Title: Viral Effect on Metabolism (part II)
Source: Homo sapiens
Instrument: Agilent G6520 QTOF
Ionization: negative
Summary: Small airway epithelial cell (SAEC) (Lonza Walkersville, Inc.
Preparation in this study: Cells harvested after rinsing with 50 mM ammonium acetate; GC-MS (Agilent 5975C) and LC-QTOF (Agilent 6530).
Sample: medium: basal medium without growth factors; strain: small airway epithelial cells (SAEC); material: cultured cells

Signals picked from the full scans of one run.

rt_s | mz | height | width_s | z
615 | 343.074 | 2.9e3 | 35 | -
615 | 945.216 | 2.3e3 | 24 | -
615 | 322.088 | 2.2e3 | 13 | -
615 | 1055.287 | 1.3e3 | 24 | -
615 | 719.393 | 1.2e3 | 13 | -
615 | 663.171 | 1.2e3 | 9 | -
616 | 687.126 | 1.6e3 | 22 | -
616 | 879.190 | 1.5e3 | 27 | 1
616 | 849.146 | 1.4e3 | 21 | -
616 | 619.113 | 1.2e3 | 30 | -
616 | 219.083 | 1.2e3 | 8 | -
617 | 767.143 | 2.9e3 | 29 | 1
617 | 1168.318 | 1.6e3 | 7 | -
617 | 801.216 | 1.5e3 | 30 | -
617 | 1189.244 | 1.3e3 | 23 | -
617 | 1190.322 | 1.1e3 | 26 | -
618 | 451.161 | 3.5e3 | 39 | -
618 | 707.117 | 3.3e3 | 31 | -
618 | 435.123 | 3.3e3 | 36 | -
618 | 275.048 | 3.0e3 | 32 | -
618 | 901.173 | 1.2e3 | 13 | -
618 | 676.351 | 1.2e3 | 26 | -
619 | 1167.260 | 2.7e3 | 29 | -
619 | 930.254 | 2.1e3 | 29 | 1
619 | 729.103 | 1.9e3 | 19 | -
619 | 301.071 | 1.5e3 | 7 | -
619 | 493.126 | 1.4e3 | 14 | -
619 | 923.167 | 1.1e3 | 9 | -
620 | 518.184 | 2.2e3 | 43 | -
620 | 581.166 | 1.9e3 | 5 | -
620 | 686.142 | 1.8e3 | 30 | -
620 | 865.471 | 1.8e3 | 32 | -
620 | 587.085 | 1.7e3 | 33 | -
620 | 674.356 | 1.6e3 | 35 | -
620 | 789.118 | 1.6e3 | 9 | -
620 | 718.393 | 1.5e3 | 35 | -
620 | 633.299 | 1.2e3 | 28 | -
620 | 989.181 | 1.2e3 | 17 | -
620 | 706.389 | 1.1e3 | 13 | -
620 | 517.121 | 1.1e3 | 9 | -
621 | 565.103 | 2.8e3 | 37 | -
621 | 837.476 | 2.7e3 | 22 | 1
621 | 1035.122 | 2.0e3 | 11 | -
621 | 690.390 | 1.9e3 | 25 | -
621 | 991.165 | 1.9e3 | 15 | -
621 | 692.159 | 1.7e3 | 22 | -
621 | 365.265 | 1.6e3 | 54 | -
621 | 492.103 | 1.6e3 | 16 | -
621 | 201.030 | 1.6e3 | 32 | -
621 | 569.031 | 1.5e3 | 25 | -
621 | 633.296 | 1.5e3 | 11 | -
621 | 371.079 | 1.5e3 | 19 | -
621 | 798.125 | 1.3e3 | 12 | -
621 | 439.047 | 1.2e3 | 33 | -
621 | 670.353 | 1.1e3 | 12 | -
622 | 731.408 | 2.3e3 | 25 | -
622 | 1013.146 | 2.1e3 | 17 | -
622 | 687.098 | 2.0e3 | 11 | -
622 | 717.399 | 1.9e3 | 30 | -
622 | 313.081 | 1.6e3 | 22 | -
622 | 641.091 | 1.5e3 | 25 | -
622 | 671.066 | 1.5e3 | 21 | -
622 | 663.374 | 1.5e3 | 51 | -
622 | 715.409 | 1.5e3 | 40 | -
622 | 463.067 | 1.4e3 | 8 | -
622 | 866.459 | 1.3e3 | 30 | 1
622 | 702.377 | 1.3e3 | 40 | -
622 | 708.129 | 1.2e3 | 27 | -
622 | 909.177 | 1.1e3 | 10 | -
622 | 754.163 | 1.1e3 | 30 | -
623 | 863.491 | 3.5e3 | 31 | 1
623 | 704.370 | 2.6e3 | 22 | -
623 | 719.399 | 2.0e3 | 20 | -
623 | 690.383 | 1.9e3 | 12 | -
623 | 929.162 | 1.9e3 | 15 | -
623 | 691.383 | 1.7e3 | 20 | -
623 | 776.142 | 1.6e3 | 14 | -
623 | 506.083 | 1.3e3 | 35 | -
623 | 275.098 | 1.2e3 | 17 | -
623 | 172.005 | 1.2e3 | 26 | -
623 | 746.418 | 1.1e3 | 14 | -
624 | 419.051 | 3.1e3 | 25 | -
624 | 130.044 | 2.3e3 | 43 | -
624 | 688.372 | 2.3e3 | 34 | -
624 | 705.386 | 2.0e3 | 29 | -
624 | 258.988 | 1.9e3 | 11 | -
624 | 663.079 | 1.7e3 | 18 | -
624 | 676.358 | 1.5e3 | 16 | -
624 | 377.046 | 1.5e3 | 14 | -
624 | 813.081 | 1.5e3 | 11 | -
624 | 745.417 | 1.4e3 | 26 | -
624 | 703.383 | 1.3e3 | 32 | -
624 | 561.124 | 1.3e3 | 19 | -
624 | 647.344 | 1.3e3 | 30 | -
624 | 635.006 | 1.2e3 | 13 | -
624 | 733.408 | 1.1e3 | 28 | -
624 | 646.357 | 1.1e3 | 14 | -
625 | 529.041 | 3.5e3 | 18 | -
625 | 689.397 | 3.5e3 | 31 | -
625 | 527.148 | 2.3e3 | 25 | -
625 | 611.044 | 2.0e3 | 16 | -
625 | 732.414 | 1.5e3 | 14 | -
625 | 354.121 | 1.4e3 | 34 | -
625 | 192.064 | 1.2e3 | 11 | -
625 | 382.067 | 1.1e3 | 8 | -
626 | 516.062 | 2.9e3 | 15 | -
626 | 590.254 | 2.6e3 | 40 | -
626 | 793.057 | 2.5e3 | 12 | -
626 | 553.002 | 2.2e3 | 22 | 1
626 | 578.027 | 1.8e3 | 11 | -
626 | 859.029 | 1.7e3 | 13 | -
626 | 258.051 | 1.6e3 | 38 | -
626 | 672.373 | 1.6e3 | 39 | -
626 | 730.390 | 1.3e3 | 44 | -
626 | 757.413 | 1.1e3 | 10 | -
627 | 275.054 | 2.5e3 | 24 | -
627 | 422.994 | 2.4e3 | 23 | -
627 | 682.929 | 1.9e3 | 24 | -
627 | 301.054 | 1.8e3 | 20 | -
627 | 644.006 | 1.8e3 | 13 | -
627 | 592.982 | 1.7e3 | 16 | -
627 | 315.045 | 1.6e3 | 23 | -
627 | 421.012 | 1.4e3 | 26 | -
627 | 493.118 | 1.2e3 | 7 | -
627 | 727.994 | 1.1e3 | 11 | -
628 | 538.044 | 2.6e3 | 14 | -
628 | 359.029 | 2.3e3 | 9 | -
628 | 314.023 | 2.2e3 | 22 | -
628 | 660.949 | 2.1e3 | 22 | -
628 | 367.039 | 1.9e3 | 12 | -
629 | 99.006 | 3.0e3 | 81 | -
629 | 249.031 | 1.9e3 | 11 | -
629 | 462.997 | 1.6e3 | 11 | -
629 | 526.970 | 1.2e3 | 27 | -
629 | 525.009 | 1.1e3 | 11 | -
630 | 247.984 | 1.9e3 | 44 | -
630 | 279.060 | 1.8e3 | 20 | -
630 | 211.064 | 1.8e3 | 85 | -
630 | 292.041 | 1.6e3 | 22 | -
630 | 592.990 | 1.3e3 | 10 | -
630 | 530.961 | 1.1e3 | 17 | -
631 | 427.014 | 2.1e3 | 13 | -
631 | 580.345 | 2.0e3 | 19 | -
631 | 230.989 | 1.9e3 | 9 | -
631 | 532.971 | 1.6e3 | 12 | -
631 | 329.985 | 1.6e3 | 38 | -
631 | 444.973 | 1.4e3 | 14 | -
632 | 195.084 | 2.1e3 | 41 | -
632 | 272.012 | 1.6e3 | 15 | -
632 | 246.003 | 1.4e3 | 22 | -
632 | 407.021 | 1.3e3 | 11 | -
632 | 60.018 | 1.2e3 | 36 | -
633 | 190.010 | 3.1e3 | 19 | -
633 | 361.947 | 2.8e3 | 16 | -
633 | 295.973 | 2.4e3 | 16 | -
633 | 516.949 | 2.3e3 | 26 | -
633 | 337.985 | 1.6e3 | 23 | -
633 | 754.433 | 1.4e3 | 15 | -
633 | 418.085 | 1.2e3 | 19 | -
633 | 374.043 | 1.2e3 | 15 | -
633 | 419.989 | 1.2e3 | 7 | -
633 | 394.976 | 1.1e3 | 18 | -
634 | 361.943 | 3.0e3 | 10 | -
634 | 230.986 | 2.4e3 | 36 | -
634 | 474.945 | 2.1e3 | 30 | -
634 | 342.093 | 1.8e3 | 6 | -
634 | 482.868 | 1.2e3 | 16 | -
635 | 401.936 | 2.1e3 | 15 | -
635 | 467.910 | 1.8e3 | 16 | -
635 | 382.987 | 1.7e3 | 16 | -
635 | 242.950 | 1.6e3 | 10 | -
635 | 113.021 | 1.2e3 | 41 | -
635 | 564.328 | 1.2e3 | 11 | -
635 | 447.268 | 1.1e3 | 19 | -
636 | 563.323 | 2.0e3 | 13 | -
636 | 177.985 | 1.6e3 | 19 | -
636 | 367.116 | 1.5e3 | 18 | -
636 | 411.989 | 1.2e3 | 27 | -
636 | 178.054 | 1.2e3 | 55 | -
636 | 127.001 | 1.2e3 | 46 | -
637 | 492.989 | 2.5e3 | 31 | -
637 | 330.982 | 1.8e3 | 18 | -
637 | 304.932 | 1.7e3 | 34 | -
637 | 277.023 | 1.6e3 | 16 | -
637 | 444.971 | 1.5e3 | 56 | -
637 | 354.013 | 1.2e3 | 16 | -
637 | 271.950 | 1.1e3 | 18 | -
637 | 274.055 | 1.1e3 | 13 | -
638 | 143.021 | 2.0e3 | 57 | -
638 | 347.885 | 1.1e3 | 16 | -
639 | 450.977 | 3.1e3 | 38 | -
639 | 258.985 | 2.3e3 | 84 | -
639 | 218.986 | 1.7e3 | 65 | -
639 | 146.046 | 1.5e3 | 28 | -
639 | 392.861 | 1.5e3 | 13 | -
639 | 304.935 | 1.4e3 | 16 | -
639 | 368.895 | 1.4e3 | 21 | -
639 | 489.283 | 1.4e3 | 17 | -
639 | 269.246 | 1.2e3 | 24 | -
639 | 306.024 | 1.1e3 | 34 | -
